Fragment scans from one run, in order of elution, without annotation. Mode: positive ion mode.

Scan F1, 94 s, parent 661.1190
162.056 <0.14>
163.061 <0.04>
190.026 <0.03>
190.045 <0.03>
192.035 <0.06>
202.021 <0.09>
208.058 <0.18>
210.042 <0.06>
220.028 <0.06>
238.037 <0.09>
246.002 <0.07>
252.027 <0.06>
256.049 <0.09>
264.017 <0.23>
265.020 <0.06>
273.022 <0.06>
282.032 <0.50>
283.027 <0.06>
300.034 <0.11>
417.955 <0.04>
453.060 <1.00>
454.063 <0.23>
455.081 <0.04>
457.074 <0.03>
471.030 <0.03>
471.074 <0.29>
472.082 <0.05>
473.075 <0.03>

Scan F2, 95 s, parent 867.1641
162.058 <0.06>
192.033 <0.05>
202.020 <0.10>
208.061 <0.08>
236.024 <0.06>
246.009 <0.16>
256.055 <0.10>
264.018 <0.30>
281.928 <0.05>
282.030 <0.78>
286.026 <0.05>
300.041 <0.09>
301.049 <0.07>
433.450 <0.04>
453.061 <1.00>
454.059 <0.33>
455.057 <0.08>
455.085 <0.06>
457.058 <0.05>
471.007 <0.07>
471.071 <0.47>
472.081 <0.11>
473.095 <0.05>
660.115 <0.55>
661.119 <0.16>
662.118 <0.05>
663.121 <0.05>
698.080 <0.07>

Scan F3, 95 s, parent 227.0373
107.086 <0.08>
119.912 <0.06>
125.098 <0.10>
133.103 <0.09>
147.096 <0.07>
162.056 <1.00>
163.060 <0.06>
163.941 <0.08>
181.951 <0.14>
190.052 <0.19>
202.012 <0.11>
202.965 <0.05>
210.046 <0.11>

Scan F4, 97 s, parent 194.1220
81.032 <0.10>
100.073 <0.06>
109.100 <0.06>
131.993 <0.07>
135.043 <0.26>
137.056 <0.08>
149.047 <0.09>
150.094 <0.09>
161.039 <0.11>
170.974 <0.07>
174.980 <0.13>
177.017 <0.09>
177.057 <0.06>
194.119 <1.00>

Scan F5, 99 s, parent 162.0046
84.962 <0.33>
85.961 <0.31>
105.032 <0.33>
107.060 <0.61>
116.051 <0.38>
119.030 <0.38>
119.070 <0.41>
130.996 <0.43>
134.061 <0.39>
139.985 <0.54>
141.026 <0.43>
144.041 <1.00>

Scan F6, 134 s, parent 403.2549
127.085 <0.10>
128.107 <0.10>
140.073 <0.10>
145.100 <0.21>
155.084 <0.21>
155.118 <0.09>
173.091 <0.17>
173.128 <0.31>
183.115 <0.13>
191.107 <0.11>
195.963 <0.09>
231.173 <0.70>
254.150 <1.00>
255.156 <0.36>
261.149 <0.10>
272.167 <0.25>
312.068 <0.10>
313.191 <0.11>
329.162 <0.09>
345.000 <0.16>
363.012 <0.26>
378.930 <0.17>
385.240 <0.21>
389.988 <0.10>
393.223 <0.10>
394.916 <0.10>
401.285 <0.10>
403.257 <0.47>

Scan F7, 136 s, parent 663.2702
213.071 <0.05>
215.778 <0.03>
219.020 <0.03>
232.931 <0.03>
251.119 <0.03>
267.120 <0.03>
343.089 <0.03>
343.131 <1.00>
344.133 <0.15>
345.133 <0.13>
360.952 <0.03>
372.014 <0.03>
376.371 <0.03>
384.905 <0.03>
389.699 <0.03>
405.079 <0.03>
450.042 <0.04>
456.136 <0.06>
465.945 <0.03>
497.081 <0.03>
524.044 <0.04>
529.680 <0.04>
540.605 <0.03>
546.201 <0.03>
554.788 <0.03>
614.125 <0.03>
622.015 <0.07>
660.319 <0.03>

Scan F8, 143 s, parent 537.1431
187.008 <0.08>
188.011 <0.05>
205.018 <0.35>
206.022 <0.05>
215.060 <0.02>
223.028 <0.90>
224.032 <0.10>
241.040 <0.86>
242.040 <0.07>
243.040 <0.03>
259.053 <0.13>
260.057 <0.02>
288.047 <0.04>
301.066 <0.02>
353.058 <0.02>
369.095 <0.02>
371.082 <0.78>
372.086 <0.19>
373.079 <0.03>
374.093 <0.02>
389.019 <0.04>
389.091 <1.00>
390.093 <0.28>
391.094 <0.03>
412.105 <0.02>
535.329 <0.03>

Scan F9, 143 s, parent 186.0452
102.016 <0.06>
106.046 <0.04>
107.049 <0.32>
108.055 <0.08>
121.066 <0.97>
122.068 <0.05>
125.083 <0.04>
127.003 <0.06>
127.966 <0.04>
142.985 <0.05>
144.000 <0.06>
149.023 <0.06>
149.061 <1.00>
150.056 <0.11>
161.028 <0.06>
163.003 <0.04>
167.080 <0.05>
169.020 <0.04>
170.127 <0.07>
175.005 <0.06>
177.040 <0.06>
179.030 <0.05>
181.019 <0.03>
186.046 <0.31>

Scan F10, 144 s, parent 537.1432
179.131 <0.02>
187.008 <0.07>
195.034 <0.02>
204.982 <0.02>
205.018 <0.34>
206.018 <0.02>
223.028 <0.55>
224.031 <0.09>
225.035 <0.02>
239.025 <0.03>
241.039 <0.89>
242.042 <0.06>
243.037 <0.03>
259.051 <0.15>
260.051 <0.05>
261.051 <0.02>
288.049 <0.07>
348.142 <0.02>
371.081 <1.00>
372.086 <0.15>
373.093 <0.03>
389.021 <0.03>
389.092 <0.96>
390.045 <0.02>
390.095 <0.24>
391.094 <0.09>
412.105 <0.06>

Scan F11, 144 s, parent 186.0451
91.052 <0.05>
93.073 <0.06>
107.048 <0.28>
114.056 <0.08>
120.056 <0.07>
121.066 <1.00>
122.068 <0.26>
130.086 <0.07>
131.001 <0.08>
133.020 <0.06>
145.103 <0.12>
146.964 <0.04>
147.011 <0.09>
149.060 <0.87>
150.063 <0.21>
151.007 <0.06>
167.078 <0.06>
167.114 <0.06>
177.022 <0.15>
181.937 <0.07>
183.029 <0.08>
186.045 <0.39>

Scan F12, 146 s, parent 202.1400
84.079 <0.11>
84.958 <0.08>
109.100 <0.09>
119.961 <0.09>
120.073 <0.10>
124.075 <0.32>
125.083 <0.37>
126.094 <0.29>
132.076 <0.11>
136.022 <0.11>
140.102 <0.21>
142.035 <0.08>
142.999 <0.10>
145.007 <0.10>
145.133 <0.08>
149.102 <0.13>
159.014 <0.09>
160.106 <0.10>
166.085 <0.16>
168.100 <0.10>
173.019 <0.10>
177.019 <0.08>
181.108 <0.13>
184.029 <0.09>
192.100 <0.08>
195.054 <0.16>
195.111 <0.31>
202.141 <1.00>

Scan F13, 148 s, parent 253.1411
104.110 <0.09>
120.082 <0.05>
130.999 <0.11>
131.067 <0.07>
137.037 <0.06>
149.004 <0.08>
162.103 <0.05>
163.075 <0.10>
185.943 <0.06>
189.007 <0.06>
192.088 <0.08>
193.116 <0.05>
200.031 <0.05>
203.015 <0.07>
208.053 <0.09>
208.100 <0.06>
223.031 <0.06>
227.050 <0.10>
228.049 <0.07>
229.051 <0.06>
230.984 <0.05>
232.050 <0.05>
237.022 <0.07>
241.987 <0.05>
243.061 <0.06>
245.035 <0.07>
249.066 <0.06>
253.142 <1.00>

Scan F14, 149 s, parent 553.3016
100.077 <0.18>
135.115 <0.04>
136.063 <0.04>
160.084 <0.07>
162.101 <0.06>
171.150 <0.07>
180.097 <0.05>
188.070 <0.05>
197.038 <0.04>
205.096 <0.05>
220.099 <0.04>
234.129 <0.05>
267.060 <0.06>
285.081 <0.05>
287.069 <0.04>
301.124 <0.05>
335.139 <0.04>
359.996 <0.04>
364.084 <0.04>
365.135 <0.05>
391.002 <0.04>
402.111 <0.05>
437.203 <0.07>
465.911 <0.05>
475.995 <0.05>
536.295 <0.08>
550.305 <0.04>
553.302 <1.00>

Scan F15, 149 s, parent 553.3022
100.075 <0.12>
128.941 <0.04>
129.141 <0.05>
135.005 <0.05>
137.063 <0.04>
163.075 <0.04>
238.057 <0.05>
239.070 <0.04>
245.234 <0.05>
256.097 <0.04>
296.114 <0.05>
309.109 <0.04>
326.931 <0.04>
342.080 <0.04>
355.006 <0.04>
366.136 <0.10>
369.260 <0.06>
395.062 <0.05>
406.139 <0.05>
406.957 <0.04>
435.407 <0.03>
437.161 <0.04>
437.209 <0.10>
438.205 <0.06>
470.921 <0.04>
478.535 <0.04>
486.546 <0.04>
553.302 <1.00>

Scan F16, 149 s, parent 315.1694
86.096 <0.09>
98.981 <0.07>
109.100 <0.05>
122.065 <0.06>
144.084 <0.07>
149.060 <1.00>
150.033 <0.09>
150.064 <0.18>
151.082 <0.07>
157.137 <0.06>
158.137 <0.05>
168.036 <0.06>
178.888 <0.07>
185.101 <0.11>
191.080 <0.08>
202.079 <0.06>
236.091 <0.05>
245.189 <0.07>
259.005 <0.06>
286.181 <0.06>
295.062 <0.05>
295.231 <0.07>
303.107 <0.05>
305.126 <0.08>
306.137 <0.07>
313.188 <0.05>
313.288 <0.06>
315.167 <0.57>

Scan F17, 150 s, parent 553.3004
128.951 <0.07>
166.959 <0.07>
171.147 <0.07>
173.070 <0.09>
190.024 <0.07>
199.075 <0.07>
200.140 <0.06>
221.075 <0.06>
225.060 <0.10>
279.136 <0.11>
288.110 <0.07>
319.969 <0.07>
328.021 <0.15>
337.103 <0.16>
365.095 <0.06>
403.202 <0.07>
411.868 <0.07>
434.417 <0.07>
437.208 <0.19>
460.475 <0.06>
471.030 <0.07>
480.138 <0.08>
488.994 <0.07>
502.556 <0.07>
528.001 <0.08>
534.193 <0.07>
551.228 <0.10>
553.302 <1.00>

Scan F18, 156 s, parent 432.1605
85.065 <0.07>
116.076 <0.05>
125.019 <0.06>
146.062 <0.07>
162.982 <0.08>
163.148 <0.06>
183.865 <0.07>
196.068 <0.06>
199.116 <0.06>
217.149 <0.06>
223.065 <0.07>
223.116 <0.08>
226.937 <0.07>
259.100 <0.08>
260.112 <0.08>
266.053 <0.06>
286.048 <0.06>
288.122 <0.07>
302.102 <0.13>
306.087 <0.07>
311.001 <0.06>
348.154 <0.07>
367.098 <0.08>
409.856 <0.08>
410.082 <0.06>
414.058 <0.06>
429.195 <0.15>
432.160 <1.00>

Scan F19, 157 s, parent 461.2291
84.084 <0.10>
132.101 <0.10>
138.066 <0.13>
143.084 <0.07>
161.060 <0.08>
202.123 <0.13>
211.021 <0.07>
215.145 <0.06>
219.065 <0.10>
231.163 <0.07>
237.019 <0.07>
253.086 <0.16>
265.048 <0.06>
285.118 <0.21>
294.963 <0.07>
328.115 <0.08>
353.103 <0.07>
355.101 <0.07>
377.990 <0.06>
398.194 <0.12>
411.078 <0.08>
415.228 <0.24>
426.194 <0.09>
444.223 <0.11>
458.754 <0.10>
459.211 <0.07>
459.278 <0.08>
461.230 <1.00>

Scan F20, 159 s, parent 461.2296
86.097 <0.08>
136.075 <0.08>
146.120 <0.10>
207.113 <0.13>
209.118 <0.09>
210.067 <0.11>
242.097 <0.09>
253.088 <0.08>
264.126 <0.08>
285.115 <0.08>
307.160 <0.11>
319.024 <0.08>
343.103 <0.08>
345.417 <0.11>
354.142 <0.15>
356.748 <0.08>
361.963 <0.08>
372.291 <0.12>
390.469 <0.09>
398.029 <0.11>
398.191 <0.09>
399.198 <0.08>
411.871 <0.09>
415.228 <0.17>
416.231 <0.08>
426.186 <0.10>
459.232 <0.10>
461.232 <1.00>

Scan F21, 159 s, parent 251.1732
87.100 <0.07>
105.070 <0.10>
115.047 <0.10>
133.087 <0.08>
163.110 <0.07>
165.000 <0.08>
175.101 <0.05>
180.059 <0.04>
187.026 <0.12>
190.079 <0.06>
204.997 <0.07>
206.042 <0.05>
211.025 <0.08>
215.122 <0.05>
217.047 <0.08>
225.168 <0.05>
228.980 <0.08>
228.997 <0.05>
229.036 <0.17>
229.204 <0.07>
229.929 <0.05>
230.991 <0.04>
246.999 <0.07>
247.052 <0.06>
248.997 <0.05>
249.191 <0.06>
251.174 <1.00>

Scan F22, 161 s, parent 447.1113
85.085 <0.02>
131.020 <0.05>
132.995 <0.04>
151.012 <0.04>
152.000 <0.03>
169.016 <0.06>
170.025 <0.03>
193.012 <0.03>
193.056 <0.03>
211.029 <0.15>
215.151 <0.04>
229.041 <0.28>
230.038 <0.03>
230.136 <0.03>
243.029 <0.03>
252.045 <0.05>
311.059 <0.08>
312.062 <0.05>
327.106 <0.03>
329.071 <1.00>
330.031 <0.03>
330.076 <0.17>
331.076 <0.03>
337.202 <0.03>
347.176 <0.03>
407.002 <0.03>
417.041 <0.03>
445.224 <0.03>

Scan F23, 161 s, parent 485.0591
141.037 <0.05>
147.061 <0.06>
156.104 <0.06>
166.083 <0.05>
174.067 <0.05>
178.998 <0.08>
185.046 <0.05>
209.125 <0.05>
216.109 <0.05>
225.037 <0.06>
247.086 <0.13>
266.984 <0.08>
311.049 <0.06>
319.001 <0.07>
323.025 <0.18>
324.028 <0.08>
337.036 <0.05>
366.124 <0.05>
392.027 <0.06>
402.893 <0.05>
410.938 <0.05>
429.522 <0.05>
438.973 <0.05>
439.983 <0.06>
441.072 <0.15>
442.068 <0.06>
464.997 <0.05>
485.061 <1.00>

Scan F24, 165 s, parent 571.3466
112.112 <0.04>
134.072 <0.04>
139.055 <0.06>
187.107 <0.04>
189.008 <0.06>
206.117 <0.10>
223.054 <0.04>
227.951 <0.06>
280.018 <0.05>
310.996 <0.06>
323.103 <0.04>
393.302 <0.06>
398.059 <0.09>
431.170 <0.04>
432.170 <0.05>
447.167 <0.05>
455.491 <0.05>
458.106 <0.07>
470.401 <0.06>
476.576 <0.04>
480.441 <0.06>
493.177 <0.06>
522.901 <0.05>
522.973 <0.05>
549.130 <0.06>
569.314 <1.00>
569.718 <0.06>
571.341 <0.30>

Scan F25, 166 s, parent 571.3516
86.098 <0.09>
137.096 <0.09>
140.046 <0.10>
171.155 <0.21>
206.110 <0.14>
226.122 <0.10>
237.000 <0.08>
256.978 <0.10>
260.080 <0.09>
295.107 <0.09>
305.126 <0.10>
337.104 <0.10>
338.113 <0.10>
342.209 <0.11>
351.015 <0.13>
392.723 <0.09>
393.285 <0.17>
407.103 <0.10>
413.889 <0.09>
420.401 <0.09>
426.910 <0.08>
448.139 <0.12>
464.999 <0.12>
517.991 <0.10>
569.198 <0.10>
569.310 <0.29>
569.477 <0.12>
571.352 <1.00>

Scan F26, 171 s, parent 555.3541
114.088 <0.12>
148.109 <0.10>
156.090 <0.10>
185.164 <0.22>
205.043 <0.09>
206.113 <0.11>
217.054 <0.10>
239.120 <0.12>
251.800 <0.10>
262.079 <0.10>
297.075 <0.10>
298.167 <0.16>
319.039 <0.13>
321.385 <0.09>
328.941 <0.11>
359.680 <0.11>
416.212 <0.09>
422.178 <0.09>
438.039 <0.09>
444.994 <0.10>
449.287 <0.10>
453.436 <0.10>
477.235 <0.12>
483.242 <0.12>
492.361 <0.13>
498.164 <0.10>
522.809 <0.10>
555.355 <1.00>

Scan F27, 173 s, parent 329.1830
81.035 <0.10>
90.048 <0.08>
132.039 <0.13>
149.061 <0.27>
160.080 <0.11>
165.069 <0.08>
173.049 <0.08>
177.004 <0.07>
185.119 <0.09>
189.069 <0.08>
192.106 <0.07>
194.996 <0.08>
197.065 <0.07>
199.014 <0.07>
204.011 <0.09>
205.038 <0.09>
213.124 <0.15>
221.059 <0.09>
235.074 <0.08>
239.051 <0.11>
242.920 <0.07>
245.090 <0.07>
251.085 <0.07>
261.154 <0.16>
267.095 <0.10>
306.186 <0.08>
317.013 <0.11>
329.185 <1.00>

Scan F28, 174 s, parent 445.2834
86.096 <0.11>
139.084 <0.05>
141.099 <0.05>
166.086 <0.10>
180.097 <0.05>
195.114 <0.08>
207.113 <0.10>
213.130 <0.05>
227.954 <0.05>
235.030 <0.06>
267.131 <0.08>
276.211 <0.13>
280.001 <0.05>
290.106 <0.05>
320.204 <0.07>
321.203 <0.24>
322.212 <0.05>
323.093 <0.08>
323.215 <0.06>
344.105 <0.07>
356.146 <0.05>
356.956 <0.05>
358.073 <0.05>
367.157 <0.05>
401.184 <0.06>
411.060 <0.07>
442.729 <0.05>
445.284 <1.00>

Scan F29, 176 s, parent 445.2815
118.090 <0.04>
131.082 <0.04>
137.059 <0.04>
148.076 <0.04>
165.008 <0.04>
166.087 <0.05>
169.104 <0.04>
180.101 <0.06>
195.114 <0.04>
207.112 <0.08>
217.072 <0.04>
217.135 <0.04>
221.130 <0.08>
253.940 <0.05>
276.209 <0.07>
301.151 <0.05>
303.175 <0.04>
321.206 <0.19>
322.212 <0.05>
337.860 <0.04>
370.688 <0.06>
386.018 <0.04>
388.861 <0.05>
396.161 <0.04>
429.145 <0.04>
437.755 <0.04>
443.168 <0.04>
445.280 <1.00>

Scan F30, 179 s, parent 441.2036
123.040 <0.05>
137.060 <0.21>
151.079 <0.05>
173.134 <0.05>
175.074 <0.05>
186.034 <0.05>
210.111 <0.06>
218.069 <0.06>
219.083 <0.07>
287.739 <0.05>
288.123 <0.13>
289.128 <0.06>
298.110 <0.06>
304.145 <0.09>
307.100 <0.07>
310.083 <0.05>
356.094 <0.05>
357.246 <0.05>
380.367 <0.07>
389.080 <0.07>
393.027 <0.06>
413.684 <0.06>
424.171 <0.14>
425.189 <0.05>
439.054 <0.05>
439.150 <0.05>
439.189 <0.13>
441.203 <1.00>

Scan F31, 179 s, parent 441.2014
121.084 <0.09>
137.061 <0.23>
152.047 <0.08>
175.080 <0.09>
180.100 <0.12>
185.032 <0.10>
197.128 <0.13>
234.082 <0.10>
261.049 <0.14>
283.164 <0.08>
288.124 <0.29>
289.125 <0.09>
310.232 <0.09>
334.076 <0.09>
355.228 <0.09>
366.436 <0.09>
385.656 <0.09>
387.960 <0.08>
399.084 <0.09>
415.021 <0.09>
415.243 <0.09>
423.110 <0.08>
424.180 <0.16>
425.182 <0.09>
430.131 <0.08>
430.931 <0.11>
439.258 <0.08>
441.204 <1.00>

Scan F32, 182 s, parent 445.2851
149.109 <0.08>
151.082 <0.05>
178.087 <0.07>
180.118 <0.04>
185.168 <0.05>
193.104 <0.06>
195.116 <0.08>
207.114 <0.05>
221.129 <0.13>
227.197 <0.06>
228.063 <0.05>
262.167 <0.05>
275.208 <0.07>
276.211 <0.11>
285.075 <0.05>
285.126 <0.05>
321.202 <0.38>
322.207 <0.09>
325.876 <0.05>
340.216 <0.05>
355.268 <0.08>
359.650 <0.05>
377.787 <0.06>
387.107 <0.05>
395.020 <0.05>
427.199 <0.06>
443.278 <0.04>
445.281 <1.00>

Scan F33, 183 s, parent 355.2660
86.094 <0.08>
107.039 <0.06>
107.085 <0.16>
109.031 <0.06>
109.100 <0.06>
118.033 <0.08>
131.079 <0.13>
159.116 <0.06>
186.069 <0.05>
187.151 <0.07>
191.011 <0.05>
192.103 <0.05>
204.930 <0.07>
213.165 <0.15>
225.162 <0.05>
227.094 <0.08>
227.170 <0.07>
233.156 <0.07>
236.058 <0.08>
237.071 <0.06>
241.045 <0.07>
252.125 <0.07>
263.206 <0.06>
275.201 <0.06>
290.201 <0.07>
310.233 <0.06>
337.241 <0.09>
355.262 <1.00>

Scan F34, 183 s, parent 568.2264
161.098 <0.09>
279.222 <0.07>
355.268 <0.07>
372.996 <0.07>
387.188 <0.11>
393.214 <0.35>
394.207 <0.12>
411.222 <0.96>
412.037 <0.08>
412.224 <0.15>
429.234 <0.56>
430.241 <0.13>
435.238 <0.07>
447.240 <0.55>
448.239 <0.22>
455.262 <0.07>
465.254 <0.25>
466.789 <0.08>
507.311 <0.07>
527.195 <0.18>
528.192 <0.13>
545.210 <1.00>
546.214 <0.22>
546.551 <0.08>
547.203 <0.20>
563.218 <0.53>
565.268 <0.10>
566.129 <0.08>

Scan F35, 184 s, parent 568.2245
145.100 <0.10>
177.050 <0.12>
205.061 <0.08>
302.353 <0.08>
308.133 <0.08>
393.205 <0.17>
394.219 <0.15>
411.134 <0.09>
411.221 <0.68>
412.223 <0.22>
429.228 <0.76>
430.243 <0.22>
430.946 <0.09>
440.009 <0.11>
447.250 <0.72>
448.188 <0.08>
448.252 <0.14>
465.254 <0.23>
510.202 <0.14>
527.195 <0.26>
528.200 <0.13>
545.211 <1.00>
546.220 <0.12>
562.758 <0.10>
563.214 <0.54>
564.223 <0.30>
565.229 <0.12>
568.231 <0.13>

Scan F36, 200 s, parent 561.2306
99.990 <0.06>
135.117 <0.05>
137.062 <0.09>
230.908 <0.06>
268.150 <0.10>
275.094 <0.07>
277.084 <0.06>
287.142 <0.06>
297.049 <0.06>
318.975 <0.07>
322.119 <0.05>
352.024 <0.06>
358.208 <0.07>
360.105 <0.06>
368.087 <0.10>
397.204 <0.06>
401.186 <0.06>
405.136 <0.06>
427.056 <0.07>
447.240 <0.08>
464.236 <0.05>
472.887 <0.07>
499.600 <0.06>
523.588 <0.06>
538.603 <0.06>
549.165 <0.06>
559.312 <0.06>
561.234 <1.00>

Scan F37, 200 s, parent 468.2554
86.099 <0.12>
125.099 <0.12>
137.059 <0.15>
139.059 <0.09>
143.096 <0.10>
211.126 <0.13>
226.146 <0.11>
269.125 <0.11>
270.135 <0.11>
272.157 <0.11>
284.124 <0.14>
285.164 <0.45>
286.161 <0.09>
292.191 <0.08>
294.111 <0.09>
343.173 <0.10>
344.178 <0.55>
345.172 <0.23>
365.160 <0.08>
375.118 <0.09>
380.994 <0.09>
397.250 <0.11>
402.045 <0.09>
447.189 <0.08>
450.163 <0.12>
453.743 <0.12>
466.294 <0.17>
468.251 <1.00>

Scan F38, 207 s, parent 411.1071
120.082 <0.07>
137.012 <0.06>
145.086 <0.06>
159.114 <0.06>
177.023 <0.07>
182.117 <0.16>
231.125 <0.06>
231.160 <0.08>
257.049 <0.06>
263.166 <0.09>
265.047 <0.07>
273.156 <0.07>
288.197 <0.06>
288.993 <0.08>
289.135 <0.09>
304.973 <0.06>
305.897 <0.09>
312.186 <0.06>
321.042 <0.13>
323.136 <0.07>
330.232 <0.06>
331.195 <0.08>
332.118 <0.07>
359.251 <0.08>
376.143 <0.08>
387.367 <0.08>
408.699 <0.08>
411.103 <1.00>

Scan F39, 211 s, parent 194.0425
107.048 <0.08>
118.040 <0.10>
118.917 <0.11>
121.024 <0.10>
131.018 <0.10>
133.105 <0.12>
134.883 <0.07>
135.045 <0.47>
146.025 <0.16>
147.044 <0.08>
152.168 <0.06>
154.073 <0.11>
155.031 <0.08>
164.030 <0.23>
167.004 <0.08>
169.958 <0.08>
173.017 <0.10>
173.037 <0.66>
176.031 <0.09>
177.057 <0.09>
180.045 <0.09>
181.092 <0.06>
182.042 <0.46>
183.071 <0.07>
191.053 <0.08>
192.096 <0.10>
194.044 <1.00>

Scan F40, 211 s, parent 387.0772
107.055 <0.07>
109.065 <0.06>
124.077 <0.08>
131.987 <0.06>
148.067 <0.05>
166.053 <0.06>
177.100 <0.06>
178.997 <0.06>
187.026 <0.06>
232.060 <0.12>
256.122 <0.07>
261.106 <0.08>
262.118 <0.07>
297.058 <0.08>
300.117 <0.09>
311.094 <0.08>
341.134 <0.06>
351.242 <0.08>
357.052 <0.06>
367.049 <0.07>
369.064 <0.11>
369.272 <0.07>
370.087 <0.07>
371.108 <0.10>
385.038 <0.08>
385.132 <0.13>
385.177 <1.00>
387.076 <0.21>

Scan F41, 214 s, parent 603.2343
125.084 <0.11>
133.025 <0.13>
173.096 <0.10>
201.054 <0.47>
236.124 <0.11>
256.061 <0.63>
257.063 <0.17>
283.122 <0.13>
291.069 <0.24>
298.116 <0.49>
307.158 <0.11>
315.136 <0.57>
343.960 <0.12>
344.222 <0.15>
350.108 <0.11>
352.183 <0.13>
359.160 <0.14>
420.252 <0.11>
422.159 <0.12>
437.212 <0.11>
439.191 <0.45>
457.697 <0.11>
479.010 <0.15>
479.179 <0.28>
532.159 <0.16>
542.657 <0.11>
600.669 <0.12>
603.231 <1.00>

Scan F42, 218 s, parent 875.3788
111.079 <0.08>
138.021 <0.08>
310.073 <0.09>
311.106 <0.08>
437.350 <0.09>
444.896 <0.08>
448.993 <0.09>
454.698 <0.12>
473.965 <0.09>
475.031 <0.08>
534.043 <0.11>
567.211 <0.09>
571.013 <0.10>
582.115 <0.14>
607.247 <0.11>
638.387 <0.08>
653.181 <0.09>
653.257 <0.09>
661.207 <0.09>
662.949 <0.08>
683.141 <0.09>
727.559 <0.08>
734.071 <0.11>
739.225 <0.10>
791.638 <0.10>
861.397 <0.09>
867.151 <0.10>
875.385 <1.00>

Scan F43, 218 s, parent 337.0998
96.080 <0.14>
110.056 <0.09>
124.078 <0.24>
125.086 <0.26>
126.088 <0.16>
171.032 <0.08>
184.030 <0.11>
190.003 <0.06>
202.959 <0.07>
207.126 <0.07>
212.991 <0.06>
247.005 <0.06>
249.097 <0.08>
256.147 <0.09>
260.212 <0.08>
262.106 <0.15>
289.112 <0.08>
295.056 <0.07>
301.123 <0.10>
301.147 <0.08>
303.065 <0.12>
310.675 <0.08>
315.008 <0.07>
315.134 <0.37>
324.140 <1.00>
325.162 <0.08>
326.107 <0.06>
327.144 <0.07>

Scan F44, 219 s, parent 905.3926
283.143 <0.02>
286.140 <0.03>
369.041 <0.02>
461.176 <0.02>
462.690 <0.03>
490.193 <0.03>
532.209 <0.02>
597.213 <0.04>
599.121 <0.02>
611.244 <0.03>
612.235 <0.03>
690.569 <0.02>
690.884 <0.02>
697.294 <0.02>
709.323 <0.02>
712.321 <0.02>
720.683 <0.02>
750.826 <0.02>
750.996 <0.03>
752.299 <0.02>
765.045 <0.02>
781.193 <0.02>
862.185 <0.02>
883.757 <0.02>
887.366 <0.02>
891.384 <0.03>
901.353 <0.04>
905.394 <1.00>

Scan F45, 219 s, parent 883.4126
201.053 <0.07>
209.063 <0.07>
250.136 <0.12>
256.049 <0.07>
263.070 <0.06>
265.082 <0.07>
291.065 <0.17>
315.134 <0.10>
323.010 <0.07>
323.091 <1.00>
324.094 <0.12>
325.101 <0.07>
337.078 <0.06>
421.178 <0.07>
422.170 <0.26>
423.166 <0.06>
439.189 <0.13>
440.189 <0.08>
589.245 <0.07>
591.259 <0.08>
617.250 <0.40>
617.319 <0.06>
618.266 <0.24>
629.320 <0.06>
688.695 <0.06>
733.354 <0.06>
746.574 <0.06>
883.417 <0.33>

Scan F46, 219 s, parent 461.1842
140.063 <0.07>
142.934 <0.08>
198.076 <0.09>
210.015 <0.08>
213.023 <0.07>
226.980 <0.07>
247.134 <0.08>
251.928 <0.08>
254.035 <0.07>
264.011 <0.08>
264.146 <0.13>
270.172 <0.08>
275.201 <0.07>
278.065 <0.07>
314.108 <0.09>
319.043 <0.07>
323.097 <0.09>
339.074 <0.09>
346.131 <0.08>
354.123 <0.08>
356.120 <0.07>
365.942 <0.12>
372.655 <0.10>
373.141 <0.09>
412.199 <0.07>
417.837 <0.12>
458.204 <0.07>
461.184 <1.00>

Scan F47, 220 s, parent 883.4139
137.075 <0.13>
201.063 <0.15>
299.112 <0.15>
305.129 <0.15>
315.132 <0.13>
317.147 <0.11>
323.092 <1.00>
324.094 <0.32>
343.168 <0.11>
422.164 <0.20>
439.185 <0.31>
440.188 <0.33>
493.192 <0.12>
524.913 <0.16>
563.381 <0.11>
617.254 <0.31>
618.255 <0.25>
619.985 <0.14>
622.770 <0.12>
660.593 <0.11>
661.775 <0.11>
723.625 <0.11>
728.658 <0.11>
753.591 <0.11>
760.445 <0.11>
826.821 <0.11>
879.430 <0.11>
883.412 <0.82>

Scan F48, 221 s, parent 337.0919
84.965 <0.32>
85.067 <0.20>
124.077 <0.18>
125.083 <0.42>
126.091 <0.65>
137.050 <0.25>
181.061 <0.22>
189.122 <0.19>
200.058 <0.18>
208.962 <0.20>
223.037 <0.23>
226.974 <0.24>
228.132 <0.26>
256.122 <0.20>
260.786 <0.21>
262.086 <0.28>
263.006 <0.20>
267.165 <0.26>
279.111 <0.21>
279.142 <0.23>
287.115 <0.19>
295.006 <0.19>
295.054 <0.20>
313.126 <0.19>
315.129 <0.39>
324.145 <1.00>
332.661 <0.23>
335.203 <0.22>

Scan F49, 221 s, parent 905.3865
137.059 <0.60>
156.024 <0.52>
177.034 <0.47>
193.093 <0.57>
312.982 <0.52>
316.091 <0.48>
374.120 <0.57>
410.091 <0.53>
452.291 <0.57>
455.090 <0.50>
458.330 <0.48>
489.017 <0.57>
502.806 <0.58>
508.364 <0.60>
534.036 <0.47>
599.209 <1.00>
600.174 <0.48>
643.005 <0.57>
714.686 <0.53>
757.188 <0.48>
769.351 <0.50>
778.131 <0.48>
809.419 <0.62>
884.416 <0.70>
885.219 <0.48>
885.435 <0.50>
903.346 <0.47>
903.802 <0.48>

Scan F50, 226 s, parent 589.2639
164.069 <0.03>
211.126 <0.02>
283.143 <0.03>
343.166 <1.00>
344.170 <0.18>
345.170 <0.03>
464.218 <0.04>
466.238 <0.07>
467.240 <0.04>
589.265 <0.05>

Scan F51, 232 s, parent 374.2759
133.105 <0.10>
149.061 <0.13>
151.114 <0.09>
159.123 <0.07>
168.085 <0.12>
173.010 <0.08>
173.140 <0.09>
179.117 <0.08>
199.143 <0.16>
200.146 <0.08>
211.130 <0.07>
213.169 <0.09>
236.064 <0.07>
241.195 <0.11>
247.148 <0.09>
250.103 <0.07>
262.186 <0.08>
267.212 <0.08>
287.202 <0.19>
333.177 <0.13>
334.923 <0.11>
337.250 <0.34>
351.999 <0.09>
355.267 <1.00>
356.269 <0.31>
363.024 <0.07>
372.091 <0.12>
374.277 <0.12>

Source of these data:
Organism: Homo sapiens
MS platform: impact
Preparation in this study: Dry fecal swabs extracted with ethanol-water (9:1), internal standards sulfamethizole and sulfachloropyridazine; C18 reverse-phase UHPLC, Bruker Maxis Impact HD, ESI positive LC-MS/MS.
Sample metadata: clinical group: healthy; method: C18 reverse phase, ESI positive, Maxis Impact HD; material: feces; time: day 18; extract: ethanol-water (9:1)
Dataset: Malawi Legume Study
